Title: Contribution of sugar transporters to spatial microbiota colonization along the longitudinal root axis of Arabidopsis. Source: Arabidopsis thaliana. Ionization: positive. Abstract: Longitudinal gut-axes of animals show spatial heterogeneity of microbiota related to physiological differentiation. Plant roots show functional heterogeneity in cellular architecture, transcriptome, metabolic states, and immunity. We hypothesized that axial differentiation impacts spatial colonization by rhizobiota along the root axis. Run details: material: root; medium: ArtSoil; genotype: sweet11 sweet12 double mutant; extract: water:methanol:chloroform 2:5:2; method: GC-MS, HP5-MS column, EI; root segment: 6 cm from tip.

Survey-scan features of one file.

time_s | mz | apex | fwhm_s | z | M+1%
872 | 217.1 | 2.3e5 | 2 | 1 | 21
872 | 307.2 | 1.8e5 | 2 | 1 | 30
872 | 103.1 | 1.7e5 | 2 | 1 | 9
872 | 73.1 | 1.6e5 | 2 | 1 | 10
872 | 277.1 | 3.5e4 | 2 | 1 | 29
872 | 133.0 | 2.9e4 | 2 | - | -
872 | 189.1 | 2.6e4 | 2 | - | -
872 | 117.0 | 1.7e4 | 2 | 1 | 14
872 | 191.1 | 1.6e4 | 2 | 1 | 18
872 | 205.1 | 2.4e4 | 2 | 1 | 24
872 | 364.2 | 2.2e4 | 2 | 1 | 33
875 | 275.1 | 1.9e4 | 2 | 1 | 31
875 | 205.1 | 3.7e4 | 3 | 1 | 22
875 | 219.1 | 2.1e4 | 3 | - | -
876 | 73.1 | 2.2e5 | 3 | 1 | 10
876 | 331.1 | 2.0e5 | 1 | 1 | 31
876 | 188.1 | 6.9e4 | 2 | - | -
876 | 187.1 | 5.2e4 | 2 | - | -
876 | 189.1 | 4.8e4 | 2 | - | -
876 | 243.1 | 4.7e4 | 2 | 1 | 27
876 | 100.0 | 3.8e4 | 2 | - | -
876 | 148.1 | 2.9e4 | 3 | - | -
876 | 261.1 | 2.6e4 | 2 | - | -
876 | 171.1 | 2.3e4 | 2 | - | -
876 | 133.0 | 2.0e4 | 3 | - | -
876 | 146.1 | 1.9e4 | 2 | - | -
876 | 173.1 | 1.9e4 | 2 | - | -
876 | 357.1 | 1.8e4 | 1 | - | -
876 | 149.0 | 1.7e4 | 3 | 1 | 13
876 | 131.0 | 1.6e4 | 2 | - | -
876 | 431.2 | 5.4e4 | 2 | 1 | 40
876 | 446.2 | 5.2e4 | 1 | 1 | 38
876 | 201.1 | 2.9e4 | 2 | - | -
876 | 316.1 | 2.3e4 | 1 | - | -
877 | 217.1 | 1.8e5 | 3 | 1 | 21
877 | 103.1 | 1.1e5 | 2 | 1 | 11
877 | 277.1 | 2.7e4 | 2 | 1 | 29
877 | 307.2 | 1.3e5 | 2 | 1 | 29
877 | 364.2 | 1.8e4 | 2 | - | -
881 | 191.1 | 4.6e4 | 2 | 1 | 19
